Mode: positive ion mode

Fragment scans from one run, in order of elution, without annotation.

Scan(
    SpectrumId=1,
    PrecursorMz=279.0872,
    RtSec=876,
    mz_values=np.array([201.0496,219.0571,262.1822,220.0623,235.0885,205.0155,219.0724,202.0519,203.0715,203.0890,223.0302,203.0083,225.0557,260.1586,196.1424,201.0761,233.8879,235.2266,218.9410,234.9027,238.0429,238.2059]),
    intensity_values=np.array([999,989,168,159,145,135,135,117,112,112,112,107,107,107,98,93,93,89,70,65,61,61])
)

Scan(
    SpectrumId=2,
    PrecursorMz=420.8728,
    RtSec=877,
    mz_values=np.array([226.9513,216.9248,419.2605,225.0546,218.9154,419.2543,216.9410,355.0078,419.2114,202.1237,202.9756,217.0763,267.9391,276.9847,318.9627,384.0142,234.9402,280.9990,238.1208,357.3172,385.2541,395.0110]),
    intensity_values=np.array([999,822,282,279,256,193,147,138,134,115,115,111,105,105,105,105,102,102,95,95,95,95])
)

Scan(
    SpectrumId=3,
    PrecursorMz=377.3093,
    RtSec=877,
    mz_values=np.array([208.8757,209.8905,337.9756,335.9811,218.8696,252.9077,208.8647,236.8828,222.8572,278.9397,242.9245,326.3012,345.1990,195.1225,209.9169,234.2368,253.9079,297.2076,329.2834,219.8706,249.1640,226.8943]),
    intensity_values=np.array([999,863,863,802,787,787,712,621,575,530,500,500,500,484,484,484,484,484,484,469,469,454])
)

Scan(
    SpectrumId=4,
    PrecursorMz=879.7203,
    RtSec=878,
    mz_values=np.array([226.9521,575.5139,676.8759,876.7917,227.9617,200.9531,597.4910,288.9179,577.5302,601.5106,198.9552,398.8322,225.0510,242.9296,578.5328,599.4944,242.9155,362.9272,220.9332,336.9162,702.8756,576.5217]),
    intensity_values=np.array([999,159,147,137,112,110,101,99,95,91,89,88,86,86,82,82,81,78,72,72,69,65])
)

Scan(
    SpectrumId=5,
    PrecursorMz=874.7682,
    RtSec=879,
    mz_values=np.array([226.9509,577.5159,575.5045,601.5210,578.5271,602.5261,265.2489,265.2436,362.9324,263.2421,430.9146,576.4966,576.5192,227.9553,294.9348,602.5023,225.0499,575.5523,578.5541,245.2266,764.3407,200.9513]),
    intensity_values=np.array([999,696,479,465,272,199,195,189,163,135,135,134,132,116,86,82,81,78,74,65,65,62])
)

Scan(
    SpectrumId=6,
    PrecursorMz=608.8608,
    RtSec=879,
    mz_values=np.array([226.9500,200.9520,336.9317,225.0514,404.9092,472.9034,265.0480,336.9153,254.9725,309.2870,267.1004,362.9163,336.9750,216.9205,355.0233,521.1147,362.9311,243.9362,361.0234,404.9437,541.1059,248.0380]),
    intensity_values=np.array([999,531,474,363,242,207,205,176,161,157,133,128,122,118,115,115,109,104,104,104,102,96])
)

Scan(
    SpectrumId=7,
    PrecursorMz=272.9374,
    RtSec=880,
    mz_values=np.array([225.0570,197.1354,206.0557,206.9752,217.1665,253.1742,240.2349,255.1632,228.0764,256.2721,205.0681,226.2146,218.8662,245.2625,222.0300,195.9174,254.8967]),
    intensity_values=np.array([999,468,281,265,258,258,234,203,180,180,164,164,148,109,86,78,78])
)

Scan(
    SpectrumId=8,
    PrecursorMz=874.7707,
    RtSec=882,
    mz_values=np.array([226.9518,601.5177,577.5180,362.9254,575.5007,602.5334,874.7590,239.2386,339.2810,288.9190,414.9457,263.2387,272.9437,414.9403,437.1943,575.4813,578.5188,430.9091,629.8009,750.7897,225.0562,265.9308]),
    intensity_values=np.array([999,277,264,203,172,144,114,87,84,77,77,66,60,57,56,56,54,53,49,47,45,45])
)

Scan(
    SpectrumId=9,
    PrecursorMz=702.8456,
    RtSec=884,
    mz_values=np.array([226.9527,430.9141,362.9262,498.8967,225.0520,361.0294,566.8788,256.9608,293.0437,634.8750,242.9295,428.9045,243.9458,216.9230,302.9832,200.9535,301.2187,288.9255,532.8956,436.8443,360.8386,466.8122]),
    intensity_values=np.array([999,580,273,162,148,83,73,72,55,55,45,44,43,42,42,41,41,40,40,39,38,37])
)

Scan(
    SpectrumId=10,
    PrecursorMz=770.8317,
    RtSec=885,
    mz_values=np.array([226.9515,498.8971,225.0503,430.9105,566.8953,361.0246,497.0075,361.0282,216.9245,554.9366,336.9278,226.9720,362.9326,198.9531,294.9462,497.0136,568.9551,665.9106,228.9565,362.9204,395.3616,748.9587]),
    intensity_values=np.array([999,185,166,159,114,88,77,72,72,65,60,59,58,57,57,54,53,51,51,48,45,44])
)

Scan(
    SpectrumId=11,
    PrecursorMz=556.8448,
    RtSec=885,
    mz_values=np.array([226.9522,225.0539,371.2240,420.8818,352.8981,216.9441,336.8020,216.9215,352.9196,362.9207,362.9285,288.9209,294.9342,352.9297,218.9192,200.9528,275.2664,294.9629,220.9377,361.0369,286.9534,422.9983]),
    intensity_values=np.array([999,663,399,281,255,245,217,215,196,196,195,191,151,147,140,134,123,115,113,111,102,102])
)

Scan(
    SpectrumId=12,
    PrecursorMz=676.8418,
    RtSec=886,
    mz_values=np.array([226.9511,377.3188,336.9253,200.9524,472.9035,404.9194,540.8832,225.0539,663.4579,430.9115,362.9289,378.3227,304.9048,495.2721,253.1916,303.2261,404.9037,420.8803,216.9255,225.0782,251.1818,470.8191]),
    intensity_values=np.array([999,626,533,480,379,300,295,261,253,247,225,191,185,177,168,149,149,143,138,135,132,132])
)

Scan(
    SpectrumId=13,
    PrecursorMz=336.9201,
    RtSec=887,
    mz_values=np.array([225.0530,245.1151,200.9538,278.9064,240.1638,198.1435,222.8588,208.9001,279.8992,319.2088,280.9015,195.9024,269.0353,281.8979,215.0916,221.2278,238.8750,252.8723,284.1512,218.8730,195.8788,268.9148]),
    intensity_values=np.array([999,907,355,276,263,230,217,197,197,197,184,177,177,177,164,164,164,164,164,158,151,151])
)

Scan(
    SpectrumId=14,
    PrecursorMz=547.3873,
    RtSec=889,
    mz_values=np.array([305.1405,226.9495,323.1530,323.1468,471.7964,225.0541,306.1375,478.9405,334.9318,489.8041,435.0461,307.1554,475.4339,522.0688,288.9187,216.9227,307.0101,300.9058,305.1787,198.9601,426.8001,203.0725]),
    intensity_values=np.array([999,330,281,249,229,212,122,109,100,98,82,80,79,79,76,73,73,71,70,68,63,59])
)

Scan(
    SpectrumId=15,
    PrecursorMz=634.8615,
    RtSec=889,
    mz_values=np.array([226.9535,362.9244,430.9157,225.0516,361.0249,498.9082,361.0368,294.9227,363.9318,362.9613,564.9850,226.0580,294.9372,431.8611,293.0343,288.9112,307.0840,364.9352,295.9541,326.9448,457.8950,268.9456]),
    intensity_values=np.array([999,737,543,373,164,118,102,78,66,61,59,58,57,53,49,48,48,48,46,41,41,40])
)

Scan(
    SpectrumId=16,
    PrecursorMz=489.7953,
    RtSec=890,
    mz_values=np.array([226.9529,216.9254,200.9495,288.9225,284.9554,284.8883,361.0231,218.9207,282.9575,336.9226,471.8042,420.8864,228.9650,327.0040,341.8766,435.2844,317.1909,349.9851,469.7932,423.0028,226.9681,275.8903]),
    intensity_values=np.array([999,869,539,531,238,234,217,213,213,201,167,163,138,138,138,138,134,134,134,130,125,125])
)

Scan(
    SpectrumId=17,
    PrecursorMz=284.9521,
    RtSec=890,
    mz_values=np.array([252.1547,201.0588,283.2746,216.9207,225.0580,216.9478,223.1308,245.1283,198.9696,198.9890,251.1978,251.1809,210.1210,215.1769,205.1251,229.8600,196.9214,227.9562,204.9300,250.1799,195.8296,216.1526]),
    intensity_values=np.array([999,968,937,874,843,812,812,812,781,781,781,749,718,718,656,656,624,624,593,562,531,406])
)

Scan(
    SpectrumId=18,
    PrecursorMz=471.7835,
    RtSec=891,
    mz_values=np.array([200.9488,226.9494,294.9252,469.3290,267.0904,283.1721,225.0556,469.3520,336.9314,455.3525,414.2638,334.9427,339.0507,351.6911,324.9836,453.2554,219.1336,243.1359,260.9216,232.2054,453.3075,216.9433]),
    intensity_values=np.array([999,670,407,255,222,204,189,181,170,155,152,144,144,144,122,122,118,118,118,115,115,111])
)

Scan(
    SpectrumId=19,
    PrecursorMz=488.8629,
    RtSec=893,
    mz_values=np.array([226.9487,216.9245,225.0539,284.9505,200.9488,198.9595,226.9773,471.7977,262.9895,339.0239,428.8014,218.9171,362.9110,377.1546,200.9735,323.9615,342.2078,356.9093,372.3215,250.9989,421.1284,216.9613]),
    intensity_values=np.array([999,936,653,409,362,266,215,215,194,190,190,177,173,173,169,148,143,143,143,139,139,135])
)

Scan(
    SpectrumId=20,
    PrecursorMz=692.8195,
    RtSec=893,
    mz_values=np.array([226.9523,420.9146,225.0576,420.8821,361.0338,488.8787,430.9159,218.9212,200.9521,294.9439,216.9248,352.9008,424.8957,267.1001,384.8552,288.9299,220.9339,494.8166,577.9413,280.8935,242.9320,394.9928]),
    intensity_values=np.array([999,207,205,185,183,175,167,153,151,151,146,134,130,128,128,121,119,102,98,94,91,85])
)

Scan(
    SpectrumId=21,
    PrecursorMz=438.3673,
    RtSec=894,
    mz_values=np.array([239.1508,240.1499,300.8963,322.8924,301.2176,212.0247,245.1235,232.9062,226.9566,304.9636,438.3703,406.6754,227.8846,351.9668,243.9410,325.0250,222.9273,378.8622,324.3299,392.9965,239.1874,303.1458]),
    intensity_values=np.array([999,339,275,258,208,201,201,178,168,168,168,127,114,114,107,107,104,104,101,101,97,97])
)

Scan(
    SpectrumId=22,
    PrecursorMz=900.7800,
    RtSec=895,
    mz_values=np.array([603.5353,226.9512,599.5033,604.5391,263.2340,600.5090,267.2679,605.5397,288.9203,599.5402,362.9237,599.4673,245.2276,603.6141,198.9583,884.7622,883.7683,601.5164,625.5245,227.0544,227.9502,336.9249]),
    intensity_values=np.array([999,571,483,456,238,175,86,83,82,74,71,65,60,58,54,52,50,48,46,43,43,43])
)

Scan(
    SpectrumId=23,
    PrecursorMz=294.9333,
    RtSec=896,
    mz_values=np.array([226.9511,203.0678,225.0547,226.0557,229.0924,240.9758,204.1025,276.1599,204.0675,224.1380,227.0580,275.2017,201.0197,211.0095,213.9235,281.0016,213.8922,264.2684,237.2335,227.9562,278.1579,228.7937]),
    intensity_values=np.array([999,760,676,359,232,211,204,204,197,197,190,190,183,183,162,162,155,155,148,141,113,106])
)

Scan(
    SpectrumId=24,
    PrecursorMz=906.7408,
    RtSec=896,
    mz_values=np.array([226.9514,625.5163,603.5347,621.4844,294.9401,362.9250,622.4827,600.5132,430.9159,599.5016,626.5383,626.5146,430.9305,604.5395,603.5616,198.9480,634.8829,654.9583,604.5217,242.9273,770.8479,903.8251]),
    intensity_values=np.array([999,467,379,238,224,211,199,183,180,177,173,162,158,149,138,133,133,133,130,124,124,124])
)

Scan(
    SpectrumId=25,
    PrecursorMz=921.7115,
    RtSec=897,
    mz_values=np.array([226.9496,362.9280,430.9147,242.9246,200.9527,198.9566,294.9407,430.9485,396.9031,216.9217,228.9570,352.8907,361.0233,514.8837,623.0358,336.9309,854.8815,404.9130,225.0523,288.9229,498.8976,566.9059]),
    intensity_values=np.array([999,301,185,150,148,136,93,90,80,78,75,74,71,67,67,66,65,63,61,58,55,55])
)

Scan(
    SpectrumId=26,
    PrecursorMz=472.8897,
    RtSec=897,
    mz_values=np.array([200.9525,225.0530,226.9515,336.9236,379.0449,357.0407,218.9204,242.9270,336.9385,361.0364,270.9759,404.9128,268.9369,336.9535,226.8943,263.8779,280.8989,268.1096,229.1689,232.9337,236.8847,352.9238]),
    intensity_values=np.array([999,212,159,90,76,71,67,62,61,58,56,55,51,51,47,46,46,44,43,43,43,43])
)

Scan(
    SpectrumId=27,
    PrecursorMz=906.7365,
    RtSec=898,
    mz_values=np.array([226.9541,603.5353,625.5090,621.4792,625.5218,626.5155,362.9265,604.5288,599.4987,622.4918,605.5408,226.9709,288.9293,600.5104,622.4749,605.5536,770.8565,336.9244,361.0350,903.7996,198.9577,430.9142]),
    intensity_values=np.array([999,656,613,564,508,435,417,317,305,279,201,195,173,173,171,160,145,134,119,112,101,101])
)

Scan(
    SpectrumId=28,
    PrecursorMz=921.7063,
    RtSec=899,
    mz_values=np.array([226.9515,225.0535,242.9235,200.9522,361.0276,362.9200,566.8853,498.8962,430.9062,482.8542,553.0034,381.9001,743.9357,820.8020,294.9438,690.6716,498.9146,457.0339,911.0927,216.9227,420.8945,456.9194]),
    intensity_values=np.array([999,265,223,181,124,124,119,104,94,89,84,79,76,72,69,65,64,62,62,60,60,60])
)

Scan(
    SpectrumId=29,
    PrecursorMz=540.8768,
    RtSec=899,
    mz_values=np.array([200.9533,226.9529,336.9261,225.0537,327.2053,270.9739,216.9251,288.9205,335.0266,404.9141,330.8443,311.0342,336.9587,267.1007,362.9211,467.8159,256.9612,335.0912,226.0535,311.0289,420.8967,428.9520]),
    intensity_values=np.array([999,977,730,648,484,405,354,260,229,209,190,184,167,161,156,156,144,136,133,127,122,119])
)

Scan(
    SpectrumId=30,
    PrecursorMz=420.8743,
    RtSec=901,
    mz_values=np.array([216.9221,226.9531,218.9210,225.0570,300.9271,288.9230,327.0160,303.9299,284.9878,282.8887,203.0650,242.9808,323.9661,263.1746,319.2006,359.0177,223.1468,241.1730,347.9091,226.9658,239.1519,282.9114]),
    intensity_values=np.array([999,694,419,360,211,152,146,143,140,136,130,123,117,114,104,104,101,101,101,94,94,94])
)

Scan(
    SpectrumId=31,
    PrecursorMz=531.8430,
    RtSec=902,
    mz_values=np.array([226.9543,225.0499,200.9524,489.8017,336.9336,496.9973,362.9252,426.7953,278.8936,326.8999,329.2378,471.7930,318.7892,208.8824,361.0305,490.8033,329.2094,327.9050,301.0205,457.9294,329.2611,354.8073]),
    intensity_values=np.array([999,517,317,270,244,223,176,171,158,158,156,153,150,140,140,140,138,130,117,117,114,114])
)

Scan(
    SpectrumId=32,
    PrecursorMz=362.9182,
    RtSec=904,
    mz_values=np.array([226.9529,225.0563,225.0705,226.9401,226.0528,323.9618,227.9793,232.2199,230.8614,227.0834,268.9850,199.1035,201.1217,235.9432,321.9661,222.8565,225.0855,227.0534,243.1812,277.9103,333.2592,215.0175]),
    intensity_values=np.array([999,471,180,143,122,122,83,80,78,75,73,70,70,70,70,68,68,68,66,66,66,63])
)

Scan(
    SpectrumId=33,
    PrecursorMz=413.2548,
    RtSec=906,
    mz_values=np.array([226.9473,345.0855,225.0541,344.9801,345.0662,275.9020,271.1611,327.0693,226.9725,227.1365,301.1661,411.3719,314.8560,404.2249,273.2498,366.9797,195.0912,270.9771,275.1281,276.8854,317.0600,261.8873]),
    intensity_values=np.array([999,500,395,297,260,255,234,219,208,198,187,172,156,156,146,146,140,140,140,140,140,135])
)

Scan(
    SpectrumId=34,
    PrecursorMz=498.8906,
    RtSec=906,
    mz_values=np.array([226.9511,225.0512,362.9287,361.0349,361.0300,226.9913,226.0531,293.0424,362.0345,204.9369,497.3890,288.9210,327.0310,247.0360,227.9558,382.9756,294.9068,430.9212,225.0134,430.8595,491.3698,195.1147]),
    intensity_values=np.array([999,209,149,67,46,43,30,30,29,25,25,23,23,22,21,19,16,16,15,15,15,15])
)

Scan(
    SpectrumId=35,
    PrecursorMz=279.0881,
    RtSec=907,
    mz_values=np.array([201.0472,219.0587,202.0507,220.0523,202.0693,277.2931,200.0377,246.0711,250.1726,252.9526,194.9822,196.9257,220.9319,201.0805,203.0803,223.1445,237.1298,239.2324,236.0419,245.2002,249.1930,204.1156]),
    intensity_values=np.array([999,416,193,82,71,71,68,68,68,68,66,63,63,61,61,61,61,61,59,56,56,54])
)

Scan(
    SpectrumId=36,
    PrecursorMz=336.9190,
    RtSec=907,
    mz_values=np.array([245.1180,225.0488,270.9847,252.8684,223.8952,213.9347,250.9965,200.9698,210.9895,210.8783,225.0695,258.8639,306.1436,206.1590,209.8792,229.0971,303.3031,305.1534,207.0193,278.9167,214.9255,291.1689]),
    intensity_values=np.array([999,426,416,333,314,296,296,287,287,268,268,259,259,250,250,250,250,250,240,240,231,231])
)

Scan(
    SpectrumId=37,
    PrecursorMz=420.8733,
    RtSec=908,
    mz_values=np.array([226.9511,216.9235,225.0520,257.1419,259.1534,344.9857,220.9342,284.8535,218.9149,198.9826,226.0558,225.1269,259.9389,287.0279,364.2195,242.9164,318.9982,225.1085,309.9183,353.2114,401.3616,346.7822]),
    intensity_values=np.array([999,937,270,225,196,179,175,154,150,142,133,129,129,129,129,121,121,117,117,117,117,112])
)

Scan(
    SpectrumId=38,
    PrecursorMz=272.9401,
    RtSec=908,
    mz_values=np.array([225.0529,226.0745,256.2868,271.1334,203.0825,199.1143,268.0845,219.8774,271.2267,219.2287,225.0741,257.1550,201.0674,197.9840,241.1707,255.1730,203.0694,208.8912,195.1169,225.0947,229.1063,228.1805]),
    intensity_values=np.array([999,229,223,217,194,188,176,170,170,165,165,165,153,141,141,141,135,135,129,123,123,118])
)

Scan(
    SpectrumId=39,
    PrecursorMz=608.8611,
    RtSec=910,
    mz_values=np.array([226.9496,336.9263,225.0547,200.9535,404.9161,472.8999,336.9451,362.9236,267.9186,489.8033,407.0183,266.0420,267.0963,404.9362,270.9696,227.0488,311.0512,566.8940,498.9061,267.0373,265.0478,408.8810]),
    intensity_values=np.array([999,802,794,757,611,297,277,257,214,200,191,168,166,154,148,143,143,143,140,137,134,131])
)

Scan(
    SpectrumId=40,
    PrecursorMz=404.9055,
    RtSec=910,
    mz_values=np.array([200.9525,201.9587,216.9230,225.0511,226.0568,283.0348,300.0108,249.1664,202.0019,226.9485,242.9235,263.9002,244.1992,195.1725,277.2191,378.1809,200.9698,345.0909,268.9399,269.1734,320.9972,198.9588]),
    intensity_values=np.array([999,355,350,316,289,278,216,205,194,194,194,189,178,172,166,166,161,161,155,155,155,150])
)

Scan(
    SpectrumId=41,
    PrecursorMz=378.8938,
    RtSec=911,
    mz_values=np.array([226.8923,195.1255,295.9290,236.8824,208.9045,244.9023,218.8605,254.8854,208.8837,232.0782,363.2503,300.9031,312.0428,242.9498,332.8848,204.1069,255.8605,194.9394,376.3078,200.8656,244.0605,269.8821]),
    intensity_values=np.array([999,762,725,703,562,562,355,311,303,296,266,259,259,252,244,237,237,229,229,222,222,222])
)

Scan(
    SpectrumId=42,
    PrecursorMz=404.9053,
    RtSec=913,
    mz_values=np.array([200.9525,225.0543,226.9492,379.0393,195.1250,294.9792,347.9923,232.9571,296.8462,223.1628,245.1139,319.9613,225.9959,332.9156,342.7886,243.1980,267.1029,299.0420,344.9203,258.9600,311.0477,226.0673]),
    intensity_values=np.array([999,309,249,239,207,180,170,166,157,152,152,152,143,143,143,138,138,138,138,134,134,129])
)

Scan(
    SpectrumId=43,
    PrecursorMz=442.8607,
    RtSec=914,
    mz_values=np.array([226.9500,241.0274,306.8879,344.9940,425.3832,200.9589,275.9183,220.9319,341.9643,235.9056,322.9301,427.3524,330.9326,441.3046,267.1354,319.0557,308.9167,329.0056,343.0068,390.9326,219.1698,247.1167]),
    intensity_values=np.array([999,533,479,439,371,344,283,277,270,263,250,243,236,236,230,223,216,216,209,209,203,203])
)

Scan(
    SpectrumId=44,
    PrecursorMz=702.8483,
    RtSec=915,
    mz_values=np.array([226.9521,430.9171,362.9261,225.0483,498.8951,242.9267,431.9152,226.9750,430.9413,294.9392,420.8792,262.9209,293.0371,361.0348,430.9668,566.8888,315.0248,516.8495,598.9448,464.8620,481.9741,566.8635]),
    intensity_values=np.array([999,628,227,158,113,92,89,77,71,69,62,62,50,47,47,45,42,40,40,40,40,40])
)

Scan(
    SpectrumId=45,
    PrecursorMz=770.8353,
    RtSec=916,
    mz_values=np.array([226.9512,226.9684,566.8820,498.9025,430.9215,634.8806,225.0563,362.9219,225.0488,294.9371,216.9245,242.9245,284.9637,288.9233,362.0291,586.9847,200.9521,498.9205,702.8680,227.9596,361.0238,362.9469]),
    intensity_values=np.array([999,221,169,142,140,127,113,106,103,84,83,78,64,63,61,56,55,50,50,48,47,47])
)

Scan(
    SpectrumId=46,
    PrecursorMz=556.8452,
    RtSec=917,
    mz_values=np.array([226.9519,225.0583,216.9236,371.2283,420.8879,362.9612,354.8903,288.9151,286.8904,381.8110,336.8067,226.0619,352.8982,374.9242,362.0294,336.9295,362.9279,355.0320,200.9664,377.9624,372.2327,459.9664]),
    intensity_values=np.array([999,396,334,312,160,143,136,129,124,122,119,112,110,107,100,84,83,81,79,79,77,76])
)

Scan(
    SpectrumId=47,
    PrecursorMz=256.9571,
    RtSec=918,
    mz_values=np.array([208.1728,202.1803,242.2488,223.0988,224.0372,240.0879,239.0714,197.0482,212.1986,209.0838,211.1162,239.1424,224.1495,223.0599,198.8142,246.0350]),
    intensity_values=np.array([999,911,881,852,852,852,822,793,793,764,705,676,646,529,323,235])
)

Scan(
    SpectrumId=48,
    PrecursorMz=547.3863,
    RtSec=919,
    mz_values=np.array([305.1393,226.9518,323.1476,225.0541,365.1544,211.0258,336.7991,306.1312,305.1757,324.1424,256.9636,426.7934,323.0994,489.7984,346.1700,288.9302,462.0166,247.0337,363.7820,307.0048,216.9277,471.7963]),
    intensity_values=np.array([999,556,228,196,150,144,143,137,134,117,116,105,99,98,92,85,82,78,78,75,74,74])
)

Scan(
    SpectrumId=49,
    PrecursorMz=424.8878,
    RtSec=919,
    mz_values=np.array([245.1184,288.9241,203.0719,246.1197,226.9544,239.1507,220.9355,246.1348,240.1546,247.1126,218.9214,355.0204,205.0659,365.1257,314.2451,198.9566,222.9479,376.9941,324.3188,316.8611,229.1063,233.9792]),
    intensity_values=np.array([999,126,118,95,60,48,46,30,30,28,22,17,15,13,13,12,12,12,12,12,11,11])
)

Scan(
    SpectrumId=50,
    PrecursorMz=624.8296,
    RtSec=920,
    mz_values=np.array([226.9505,225.0505,362.9247,216.9263,361.0318,226.0572,200.9536,420.8833,318.9818,327.0126,227.9565,198.9567,227.0478,244.9208,226.9750,288.9228,420.9380,415.2745,197.0224,424.9039,366.9848,606.4361]),
    intensity_values=np.array([999,455,245,220,193,181,147,118,109,87,79,73,73,73,72,70,69,64,63,63,60,60])
)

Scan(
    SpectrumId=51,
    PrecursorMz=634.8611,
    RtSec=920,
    mz_values=np.array([226.9518,362.9283,430.9102,225.0540,498.9028,294.9362,431.9154,361.0280,457.8788,498.9214,564.9932,398.8442,294.9213,430.9856,497.9987,362.0224,249.0866,265.0521,363.9158,226.9928,247.0349,486.8974]),
    intensity_values=np.array([999,645,490,361,118,110,91,89,76,66,63,62,61,60,59,55,50,49,49,48,47,46])
)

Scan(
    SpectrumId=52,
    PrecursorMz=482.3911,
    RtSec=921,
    mz_values=np.array([283.1750,226.9492,225.0550,284.1786,327.0726,227.9562,282.9152,327.0675,254.9725,402.0672,253.0013,215.9411,361.0189,413.0439,422.8831,425.8600,437.9680,455.9709,423.3492,273.9461,353.8907,381.9023]),
    intensity_values=np.array([999,642,427,284,229,187,177,163,135,125,121,118,118,111,111,111,111,111,108,104,104,104])
)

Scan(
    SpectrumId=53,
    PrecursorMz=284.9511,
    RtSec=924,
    mz_values=np.array([245.1173,251.1799,198.0745,241.2253,267.3281,219.0656,249.1833,270.2896,249.0722,197.1427,220.1158,267.1404,199.0473,250.1774,252.1960,283.2230,226.9543,241.0661,255.1387,262.9164,283.1019,269.2412]),
    intensity_values=np.array([999,605,450,450,450,408,408,408,394,380,366,366,352,352,352,352,338,310,310,310,310,253])
)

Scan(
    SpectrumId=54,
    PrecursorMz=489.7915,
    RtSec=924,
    mz_values=np.array([226.9504,216.9248,216.9682,391.3530,440.0590,285.8493,425.1335,288.9271,218.9218,352.8993,225.0501,200.9493,206.9378,282.9011,362.9208,398.7529,285.9371,333.0664,451.3638,291.2263,381.8036,352.9151]),
    intensity_values=np.array([999,438,156,149,144,126,119,117,110,108,105,103,96,87,85,80,78,78,78,76,76,71])
)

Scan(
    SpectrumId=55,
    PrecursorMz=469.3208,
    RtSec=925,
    mz_values=np.array([245.1168,226.9527,283.1767,294.9249,284.1820,247.1191,208.8813,222.8743,282.8154,226.8969,246.1215,387.9829,413.2649,246.9424,262.8916,389.2002,277.0968,408.8887,404.8930,269.0855,203.0737,239.1471]),
    intensity_values=np.array([999,927,907,642,540,463,294,270,241,227,222,222,217,208,203,193,174,174,164,159,154,150])
)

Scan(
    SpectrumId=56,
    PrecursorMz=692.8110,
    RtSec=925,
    mz_values=np.array([226.9515,216.9221,420.8863,225.0553,362.9308,267.1005,352.8950,488.8924,218.9217,424.9002,469.3403,327.0116,498.8734,580.9529,243.9386,288.9190,361.0262,267.0854,557.8684,353.9207,564.9756,288.9460]),
    intensity_values=np.array([999,188,143,107,94,81,80,80,73,73,73,72,70,68,65,62,62,60,60,58,56,54])
)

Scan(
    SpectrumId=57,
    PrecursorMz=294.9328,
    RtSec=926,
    mz_values=np.array([226.9539,225.0543,203.0722,293.1104,201.1303,226.0627,234.9402,237.1274,293.2230,262.2343,241.1302,252.9282,198.1305,256.8973,279.1161,275.2093,227.9562,213.7825,227.7991,226.9035,227.9701,237.9023]),
    intensity_values=np.array([999,786,737,338,201,118,118,118,106,99,91,91,87,87,80,65,61,57,57,53,53,49])
)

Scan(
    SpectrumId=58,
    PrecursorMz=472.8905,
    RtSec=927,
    mz_values=np.array([200.9534,226.9543,225.0536,294.9173,200.9803,336.9316,216.9219,218.9209,267.1037,413.2748,336.9568,294.9488,266.8603,335.1818,216.9365,296.9101,352.9583,310.9621,407.0181,201.0457,349.8162,239.1542]),
    intensity_values=np.array([999,327,187,164,137,137,85,79,69,69,68,66,58,54,52,52,52,50,50,49,49,47])
)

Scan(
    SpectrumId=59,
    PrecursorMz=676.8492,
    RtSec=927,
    mz_values=np.array([226.9529,472.9038,200.9526,225.0539,288.9204,336.9323,404.9180,430.9184,379.3326,379.3640,404.8957,540.8893,293.0400,663.4705,242.9234,380.3377,362.9601,453.0446,362.9286,243.9386,267.9241,404.9362]),
    intensity_values=np.array([999,567,494,243,239,204,183,179,172,164,143,133,131,131,118,108,104,102,100,96,93,89])
)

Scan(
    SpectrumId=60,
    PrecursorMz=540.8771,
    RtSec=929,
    mz_values=np.array([336.9268,200.9535,225.0555,226.9514,327.2037,404.9074,311.0372,361.0237,362.9195,268.9373,267.0998,330.8443,246.9506,293.0395,267.1086,440.8592,306.9971,216.9307,288.9242,348.0233,475.1714,427.7987]),
    intensity_values=np.array([999,850,509,486,381,202,185,179,175,155,136,124,121,107,98,98,96,94,94,92,85,81])
)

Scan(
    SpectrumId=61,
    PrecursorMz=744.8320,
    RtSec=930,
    mz_values=np.array([226.9509,200.9537,362.9268,430.9125,608.8768,472.9019,540.8920,336.9266,225.0497,226.0505,306.8833,719.0540,336.9399,379.0252,228.9555,402.9016,362.0302,608.8575,265.0532,574.8598,685.4543,284.9580]),
    intensity_values=np.array([999,593,390,248,239,216,186,169,142,131,125,121,119,110,108,108,104,104,102,102,102,99])
)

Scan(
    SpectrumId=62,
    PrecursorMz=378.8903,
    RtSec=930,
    mz_values=np.array([195.1238,337.9780,296.9356,254.8869,226.8923,195.1413,214.9866,242.9187,338.9832,208.8937,208.8802,249.9088,204.8489,218.8911,250.1048,233.0762,276.9923,310.9945,205.0527,225.0511,331.0635,196.2432]),
    intensity_values=np.array([999,673,517,510,475,397,326,319,312,290,283,248,241,234,234,227,227,220,213,213,213,205])
)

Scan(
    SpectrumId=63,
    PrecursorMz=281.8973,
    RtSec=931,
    mz_values=np.array([280.0984,250.1796,201.0467,203.0759,220.0609,205.0220,279.1493,241.0898,238.1161,280.2117,221.1914,279.0880,248.1357,280.1426,220.0432,225.1475,239.1803,244.9485,202.0563,211.8976,223.1102,221.0685]),
    intensity_values=np.array([999,725,152,152,146,100,100,93,87,84,81,81,75,75,72,72,72,68,65,56,56,53])
)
